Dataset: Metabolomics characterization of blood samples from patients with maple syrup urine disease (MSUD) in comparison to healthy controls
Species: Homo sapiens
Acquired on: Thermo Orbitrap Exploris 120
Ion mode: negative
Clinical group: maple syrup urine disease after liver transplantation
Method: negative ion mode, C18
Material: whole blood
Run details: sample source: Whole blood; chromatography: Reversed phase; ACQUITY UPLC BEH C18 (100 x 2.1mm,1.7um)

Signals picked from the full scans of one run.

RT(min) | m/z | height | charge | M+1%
0.86 | 121.0304 | 4.5e4 | - | -
0.86 | 130.9442 | 1.1e5 | - | -
0.87 | 100.9336 | 3.5e5 | - | -
0.88 | 161.0456 | 1.3e5 | - | -
0.89 | 235.9670 | 5.7e4 | - | -
0.90 | 134.8949 | 4.0e5 | - | -
0.90 | 161.0456 | 1.5e5 | - | -
0.91 | 100.9336 | 3.8e5 | - | -
0.91 | 176.9501 | 1.1e5 | - | -
0.91 | 235.9809 | 5.9e4 | - | -
0.92 | 180.0666 | 3.8e5 | - | -
0.92 | 93.0207 | 2.3e5 | - | -
0.92 | 89.0244 | 4.4e5 | - | -
0.92 | 174.9547 | 2.6e5 | - | -
0.92 | 234.9696 | 4.2e4 | - | -
0.92 | 147.9588 | 1.7e5 | - | -
0.93 | 221.9580 | 7.3e5 | - | -
0.93 | 180.0666 | 4.9e5 | 1 | 9
0.93 | 135.0312 | 1.4e5 | - | -
0.93 | 121.0156 | 9.2e4 | - | -
0.95 | 114.9341 | 1.9e5 | - | -
0.95 | 129.0557 | 1.4e5 | - | -
0.95 | 235.9661 | 6.1e4 | - | -
0.95 | 235.9671 | 5.1e4 | - | -
0.95 | 144.9235 | 1.0e5 | - | -
0.96 | 225.1245 | 3.1e5 | - | -
0.96 | 93.0207 | 2.3e5 | - | -
0.96 | 203.0231 | 1.0e5 | - | -
0.96 | 202.9874 | 8.3e4 | - | -
0.96 | 162.8935 | 5.0e4 | - | -
0.96 | 159.9392 | 4.3e5 | - | -
0.96 | 120.0316 | 3.8e5 | - | -
0.96 | 160.0377 | 1.8e5 | - | -
0.96 | 129.0557 | 1.7e5 | - | -
0.96 | 217.0031 | 3.4e5 | - | -
0.96 | 293.0317 | 4.8e4 | 1 | 15
0.96 | 123.0187 | 4.2e4 | - | -
0.97 | 141.0170 | 7.5e5 | - | -
0.97 | 174.9547 | 2.5e5 | - | -
0.97 | 147.9589 | 1.7e5 | - | -
0.98 | 66.0098 | 1.9e5 | - | -
0.98 | 78.9189 | 6.6e5 | - | -
0.98 | 100.9336 | 3.3e5 | - | -
0.99 | 118.9269 | 1.1e5 | - | -
1.00 | 221.9580 | 7.3e5 | - | -
1.00 | 159.9392 | 4.6e5 | 1 | 4
1.00 | 117.9287 | 3.9e5 | - | -
1.00 | 136.8920 | 1.0e5 | - | -
1.01 | 89.0244 | 4.2e5 | - | -
1.01 | 164.0717 | 3.3e5 | - | -
1.01 | 174.9547 | 2.7e5 | - | -
1.01 | 115.0401 | 1.1e5 | - | -
1.01 | 127.0013 | 2.0e5 | - | -
1.01 | 121.0301 | 5.5e4 | - | -
1.02 | 166.9937 | 1.3e5 | - | -
1.02 | 176.9703 | 1.2e5 | - | -
1.02 | 115.0401 | 1.1e5 | - | -
1.03 | 120.0316 | 3.8e5 | - | -
1.03 | 121.0295 | 6.2e4 | - | -
1.04 | 129.0557 | 1.8e5 | - | -
1.05 | 117.9287 | 3.9e5 | - | -
1.05 | 114.9341 | 2.0e5 | - | -
1.05 | 100.9336 | 3.1e5 | - | -
1.05 | 80.9168 | 6.8e5 | - | -
1.05 | 164.0717 | 3.4e5 | - | -
1.06 | 120.0316 | 3.8e5 | - | -
1.06 | 174.9547 | 2.8e5 | - | -
1.06 | 93.0207 | 2.3e5 | - | -
1.06 | 89.0244 | 3.9e5 | - | -
1.06 | 117.9286 | 3.7e5 | - | -
1.07 | 100.9336 | 2.9e5 | - | -
1.07 | 129.0557 | 2.0e5 | - | -
1.07 | 237.9779 | 9.5e4 | - | -
1.08 | 78.9189 | 6.3e5 | - | -
1.09 | 100.9336 | 2.9e5 | - | -
1.10 | 235.9673 | 7.6e4 | - | -
1.10 | 158.9395 | 7.6e5 | - | -
1.10 | 66.0098 | 1.9e5 | - | -
1.10 | 147.9589 | 1.7e5 | - | -
1.10 | 121.0303 | 4.5e4 | - | -
1.10 | 80.9168 | 6.9e5 | - | -
1.10 | 78.9189 | 6.8e5 | - | -
1.10 | 124.0404 | 4.4e4 | - | -
1.12 | 89.0244 | 4.0e5 | - | -
1.12 | 176.9501 | 1.0e5 | - | -
1.12 | 237.9714 | 8.8e4 | - | -
1.12 | 217.0031 | 3.9e5 | - | -
1.12 | 93.0207 | 2.2e5 | - | -
1.12 | 235.9661 | 6.3e4 | - | -
1.12 | 188.9864 | 5.1e4 | - | -
1.13 | 117.9287 | 3.7e5 | - | -
1.13 | 134.8947 | 2.4e5 | - | -
1.13 | 93.0207 | 2.1e5 | - | -
1.14 | 78.9189 | 6.2e5 | - | -
1.14 | 201.0255 | 3.1e5 | - | -
1.14 | 93.0207 | 2.3e5 | - | -
1.15 | 115.0401 | 1.3e5 | - | -
1.16 | 221.9580 | 7.1e5 | - | -
1.16 | 66.0098 | 1.7e5 | - | -
1.17 | 160.0378 | 2.1e5 | - | -
